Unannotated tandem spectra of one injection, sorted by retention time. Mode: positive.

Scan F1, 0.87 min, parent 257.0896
strong (>30%): 257.089 140.068
medium (5-30%): 245.858 190.969 244.865 241.897 111.150
weak (<5%): 54.082

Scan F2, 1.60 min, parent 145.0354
strong (>30%): 122.019
medium (5-30%): 84.960 121.966 97.008 102.970
weak (<5%): 104.009

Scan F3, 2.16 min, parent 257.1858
strong (>30%): 257.186 140.069
weak (<5%): 108.939

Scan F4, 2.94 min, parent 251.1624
strong (>30%): 251.161
medium (5-30%): 150.128
weak (<5%): 176.939 151.132

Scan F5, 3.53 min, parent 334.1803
strong (>30%): 334.180
medium (5-30%): 246.127
weak (<5%): 221.212

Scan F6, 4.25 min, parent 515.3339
strong (>30%): 515.335
medium (5-30%): 141.007 299.718 377.289 139.970
weak (<5%): 127.902 52.949

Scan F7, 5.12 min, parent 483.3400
strong (>30%): 90.977 437.266
medium (5-30%): 55.005

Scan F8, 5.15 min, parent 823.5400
strong (>30%): 449.256 431.247
medium (5-30%): 413.235 450.261 157.112 341.102

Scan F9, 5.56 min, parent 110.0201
strong (>30%): 87.004
medium (5-30%): 77.999 96.009 67.055
weak (<5%): 72.937

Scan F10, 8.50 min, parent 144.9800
strong (>30%): 121.966
medium (5-30%): 62.929 103.956
weak (<5%): 144.982

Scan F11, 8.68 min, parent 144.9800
strong (>30%): 121.966
medium (5-30%): 62.929 103.956
weak (<5%): 144.982

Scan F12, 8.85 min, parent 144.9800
strong (>30%): 121.966
medium (5-30%): 62.929 103.956
weak (<5%): 144.982

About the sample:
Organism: Rattus norvegicus
MS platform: Q Exactive
Run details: setting: site MI; extract: 50% MeOH; material: cecum; method: C18 reverse phase, positive mode, Q Exactive
Title: CMI - SEED - Cecum Metabolomics
